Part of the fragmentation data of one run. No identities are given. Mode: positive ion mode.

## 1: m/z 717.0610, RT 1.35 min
ProductMz,abundance
177.044,32
179.041,100
181.038,54
283.049,12
285.046,65
287.044,97
289.041,55
338.050,20
340.048,55
342.045,45

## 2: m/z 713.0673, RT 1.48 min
ProductMz,abundance
88.064,11
177.044,87
179.041,99
181.038,22
283.050,41
285.047,100
287.044,61
336.053,16
338.050,46
340.048,44

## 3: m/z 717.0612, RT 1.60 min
ProductMz,abundance
88.063,9
177.043,35
179.041,100
181.038,49
285.047,60
287.044,87
289.040,45
338.050,22
340.048,48
342.045,38

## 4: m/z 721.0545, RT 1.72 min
ProductMz,abundance
179.041,62
181.038,100
183.035,25
285.047,19
287.044,70
289.041,100
291.038,43
340.048,27
342.045,53
344.042,38

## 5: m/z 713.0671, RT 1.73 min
ProductMz,abundance
88.064,11
177.044,87
179.041,96
181.038,22
283.050,41
285.047,100
287.044,58
336.053,15
338.050,48
340.048,41

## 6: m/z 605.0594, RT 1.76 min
ProductMz,abundance
88.064,22
177.044,100
179.041,91
181.038,10
283.051,44
285.047,82
287.044,35
336.052,13
338.050,73
340.048,47

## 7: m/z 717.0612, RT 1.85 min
ProductMz,abundance
88.064,10
177.044,37
179.041,100
181.038,57
285.046,57
287.044,91
289.041,45
338.050,22
340.047,52
342.045,41

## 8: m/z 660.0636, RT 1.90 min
ProductMz,abundance
88.064,26
177.044,79
179.041,100
181.038,10
283.050,31
285.047,89
287.045,47
336.054,9
338.051,30
340.047,35

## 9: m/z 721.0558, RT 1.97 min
ProductMz,abundance
179.041,78
181.037,90
183.035,21
285.047,24
287.044,79
289.040,100
291.038,33
340.047,17
342.044,50
344.042,35

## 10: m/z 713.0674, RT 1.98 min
ProductMz,abundance
88.064,10
177.044,78
179.041,91
181.038,19
283.050,39
285.047,100
287.044,61
336.053,15
338.050,49
340.048,42

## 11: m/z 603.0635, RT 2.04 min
ProductMz,abundance
88.064,7
137.046,8
177.043,100
177.128,9
179.041,32
207.100,8
283.049,45
285.047,48
336.053,20
338.047,34

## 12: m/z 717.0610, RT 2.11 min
ProductMz,abundance
88.064,11
177.044,41
179.041,100
181.038,57
285.046,55
287.044,93
289.041,47
338.050,20
340.048,51
342.045,39

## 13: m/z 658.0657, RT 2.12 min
ProductMz,abundance
88.064,10
177.043,100
179.041,67
181.038,7
283.049,41
285.047,88
287.044,26
336.053,11
338.051,47
340.048,29

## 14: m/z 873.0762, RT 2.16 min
ProductMz,abundance
177.043,73
179.040,82
231.879,47
233.876,54
285.047,87
287.044,56
336.053,37
338.049,100
340.048,71
393.049,42

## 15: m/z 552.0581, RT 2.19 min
ProductMz,abundance
90.061,7
177.043,92
179.041,100
181.038,22
283.050,38
285.047,71
287.043,40
336.051,10
338.049,55
340.047,30

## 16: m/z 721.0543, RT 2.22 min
ProductMz,abundance
179.040,66
181.037,87
183.035,21
285.047,15
287.043,66
289.040,100
291.037,43
340.047,15
342.044,55
344.041,28

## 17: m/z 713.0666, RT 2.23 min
ProductMz,abundance
88.064,10
177.043,84
179.040,93
181.038,22
283.049,43
285.046,100
287.043,53
336.053,13
338.050,52
340.047,43

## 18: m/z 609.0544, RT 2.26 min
ProductMz,abundance
88.064,8
177.043,51
179.040,100
181.037,50
285.046,57
287.042,67
289.040,25
338.049,9
340.047,38
342.046,25

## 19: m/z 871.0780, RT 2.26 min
ProductMz,abundance
177.044,81
179.041,66
231.879,45
283.049,61
285.046,80
336.052,47
338.050,100
340.046,52
391.054,49
392.050,32

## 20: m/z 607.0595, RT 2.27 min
ProductMz,abundance
177.043,61
179.040,100
181.038,32
283.050,25
285.047,79
287.043,56
289.041,18
338.050,40
340.047,54
342.045,23

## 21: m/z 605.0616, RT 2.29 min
ProductMz,abundance
88.064,14
177.043,100
179.041,96
181.037,17
283.049,50
285.046,91
287.044,43
336.053,31
338.050,80
340.047,38

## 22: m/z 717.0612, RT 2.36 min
ProductMz,abundance
177.043,39
179.041,100
181.038,53
283.049,9
285.046,54
287.043,92
289.040,42
338.050,19
340.048,44
342.044,37

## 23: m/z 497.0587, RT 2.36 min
ProductMz,abundance
76.651,5
88.064,29
101.588,6
134.312,5
177.043,100
179.041,57
219.706,5

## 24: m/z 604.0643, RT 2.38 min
ProductMz,abundance
88.063,17
177.043,100
179.040,76
283.049,60
285.046,78
287.043,28
336.053,32
338.050,60
340.048,27
391.055,9

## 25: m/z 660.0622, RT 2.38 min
ProductMz,abundance
88.064,16
177.043,68
179.041,100
181.038,27
283.049,21
285.046,69
287.044,55
338.050,44
340.047,38
342.045,12

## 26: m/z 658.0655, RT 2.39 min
ProductMz,abundance
88.064,19
177.043,100
179.041,58
181.038,4
283.050,49
285.047,72
287.043,13
336.052,22
338.050,40
340.048,18

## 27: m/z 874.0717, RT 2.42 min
ProductMz,abundance
177.043,77
179.040,88
283.049,43
285.046,91
287.044,62
338.049,100
340.047,94
342.044,37
391.054,44
393.051,54

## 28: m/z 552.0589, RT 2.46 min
ProductMz,abundance
88.064,17
177.043,100
179.041,96
181.037,22
283.049,36
285.047,78
287.043,42
336.052,23
338.049,55
340.047,49

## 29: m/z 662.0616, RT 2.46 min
ProductMz,abundance
177.044,34
179.041,100
181.037,35
283.050,14
285.046,55
287.043,54
289.040,22
338.049,18
340.046,37
342.044,17

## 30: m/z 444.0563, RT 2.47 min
ProductMz,abundance
88.064,34
110.105,6
163.937,6
177.044,100
179.041,68
283.048,14
285.047,35
338.051,11
348.827,6

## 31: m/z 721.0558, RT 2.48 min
ProductMz,abundance
179.041,83
181.037,100
183.035,27
285.045,20
287.043,82
289.041,90
291.038,35
340.048,30
342.044,56
344.041,37

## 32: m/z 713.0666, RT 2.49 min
ProductMz,abundance
88.064,11
177.043,84
179.041,100
181.038,22
283.049,44
285.046,100
287.044,58
336.053,15
338.050,58
340.047,50

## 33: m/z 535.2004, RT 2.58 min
ProductMz,abundance
117.055,3
136.062,50
137.046,1
137.065,2
152.057,100
153.061,1
252.109,20
253.112,3
284.097,4

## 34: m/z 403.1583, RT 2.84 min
ProductMz,abundance
117.055,3
136.062,21
137.045,4
152.057,100
153.062,6
234.099,1
252.108,14
253.112,2
268.104,1
357.023,2

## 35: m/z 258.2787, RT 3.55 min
ProductMz,abundance
124.050,9
126.066,12
142.061,16
240.269,4
258.279,100

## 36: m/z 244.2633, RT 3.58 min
ProductMz,abundance
112.051,100
113.054,9
181.097,1
226.134,19
226.155,1
227.138,7
244.263,55

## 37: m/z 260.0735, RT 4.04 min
ProductMz,abundance
77.626,2
79.532,2
87.495,3
99.532,2
128.429,3
133.357,2
136.361,3
142.214,3
185.773,3
260.075,100

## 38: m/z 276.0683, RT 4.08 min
ProductMz,abundance
97.985,1
132.007,7
132.991,2
156.007,2
157.029,1
173.033,31
191.044,17
219.039,7
276.068,100

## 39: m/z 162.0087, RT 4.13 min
ProductMz,abundance
120.982,4
138.993,100
145.051,15
162.009,5

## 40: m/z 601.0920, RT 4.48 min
ProductMz,abundance
77.960,1
87.987,1
176.066,100
177.069,8
312.042,2
329.142,15
397.130,26
398.134,5

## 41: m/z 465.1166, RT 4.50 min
ProductMz,abundance
176.066,100
177.069,8
329.142,18
330.145,2
397.130,11
398.133,1

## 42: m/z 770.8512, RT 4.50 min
ProductMz,abundance
90.977,35
158.964,48
176.066,10
226.952,100
227.955,1
294.938,4
362.927,20
430.913,10

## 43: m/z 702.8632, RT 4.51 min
ProductMz,abundance
90.977,34
158.964,48
176.066,14
226.952,100
227.955,4
294.939,6
329.142,1
362.926,22
430.912,5
482.218,3

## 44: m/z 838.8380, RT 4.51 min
ProductMz,abundance
90.977,29
158.964,43
176.065,20
226.952,100
227.955,5
294.937,6
329.143,2
362.927,22
430.916,18
482.218,6

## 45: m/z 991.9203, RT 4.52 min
ProductMz,abundance
91.931,4
158.964,5
176.066,100
226.952,15
312.040,64
313.044,6
444.917,3
448.015,6
516.004,11
558.326,3

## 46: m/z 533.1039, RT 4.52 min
ProductMz,abundance
176.066,100
177.070,7
329.142,15
330.145,1
397.130,11
398.134,2

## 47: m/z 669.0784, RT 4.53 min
ProductMz,abundance
176.066,100
177.069,10
192.040,1
226.951,3
312.039,5
329.142,16
330.147,5
397.130,37
398.133,7
535.930,1

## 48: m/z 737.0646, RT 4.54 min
ProductMz,abundance
90.976,3
158.965,3
176.066,100
177.069,2
226.952,3
312.040,10
329.142,18
397.130,42
398.134,4
431.741,3

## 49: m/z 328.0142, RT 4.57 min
ProductMz,abundance
124.923,4
176.066,100
192.040,100
193.043,11
281.022,1
309.065,1

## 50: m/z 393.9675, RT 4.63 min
ProductMz,abundance
122.924,50
225.971,84
242.019,28
257.993,100
258.996,8

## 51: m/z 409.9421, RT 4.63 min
ProductMz,abundance
122.924,81
187.813,2
190.912,13
206.886,7
242.018,3
257.993,100
258.997,13
279.975,3
295.950,2

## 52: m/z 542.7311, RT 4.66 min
ProductMz,abundance
122.924,100
123.928,1
204.200,1
206.886,71
207.889,2
208.013,4
290.847,19
326.337,1

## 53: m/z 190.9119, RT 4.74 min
ProductMz,abundance
104.053,68
111.130,5
122.924,100
133.032,60
150.058,47

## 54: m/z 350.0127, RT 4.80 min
ProductMz,abundance
104.854,3
112.051,100
156.014,28
282.179,4
306.048,16
350.014,16

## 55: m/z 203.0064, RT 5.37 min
ProductMz,abundance
126.055,7
156.975,41
174.985,20
179.991,100
180.992,9
198.001,38

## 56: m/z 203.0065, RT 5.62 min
ProductMz,abundance
116.071,7
145.105,4
156.975,28
157.976,5
174.985,22
175.987,5
179.991,100
180.992,20
198.002,43
199.002,6

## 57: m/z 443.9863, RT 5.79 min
ProductMz,abundance
112.100,73
162.009,9
172.030,11
217.027,12
229.999,11
258.030,10
302.019,100
303.023,18
346.010,54
347.016,19

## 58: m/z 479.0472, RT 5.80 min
ProductMz,abundance
112.099,61
172.030,21
174.009,7
217.027,10
230.000,7
258.030,8
302.019,100
303.023,7
346.010,94
347.011,20

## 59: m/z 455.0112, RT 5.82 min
ProductMz,abundance
201.940,7
233.933,9
260.953,7
262.994,25
263.993,8
276.972,8
301.979,21
360.012,8
362.026,100
363.026,29

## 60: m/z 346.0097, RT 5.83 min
ProductMz,abundance
99.092,16
112.100,100
113.103,17
114.111,17
186.046,7
188.056,7
217.027,9
302.018,7
303.023,5
304.025,67

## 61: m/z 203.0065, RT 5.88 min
ProductMz,abundance
84.045,4
85.029,8
98.097,4
156.975,32
174.986,25
179.991,100
180.992,21
198.002,43
199.003,7

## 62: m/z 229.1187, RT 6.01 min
ProductMz,abundance
112.146,9
114.066,49
132.065,78
229.117,100

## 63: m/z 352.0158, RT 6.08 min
ProductMz,abundance
112.100,22
203.042,18
211.969,24
236.041,62
237.036,100
264.035,24
265.031,39
308.025,58
309.020,69
352.015,80

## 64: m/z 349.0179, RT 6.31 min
ProductMz,abundance
205.012,12
207.974,19
215.033,20
233.043,89
259.022,22
261.037,35
285.123,25
303.134,37
305.027,58
349.018,100

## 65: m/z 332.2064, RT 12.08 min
ProductMz,abundance
149.060,100
150.034,14
166.932,15
229.093,14
238.879,16
275.110,93

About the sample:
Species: Homo sapiens
Acquired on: Q Exactive
Study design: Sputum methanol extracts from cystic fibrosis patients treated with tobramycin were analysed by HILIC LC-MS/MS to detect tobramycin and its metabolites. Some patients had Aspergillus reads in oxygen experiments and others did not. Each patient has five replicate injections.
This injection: treatment: tobramycin; material: sputum; aspergillus reads: absent; extract: methanol, then water/methanol 4:1; method: HILIC positive DDA Q Exactive; clinical group: cystic fibrosis
Project: HILIC LC-MS/MS of sputum from CF patients treated with tobramycin
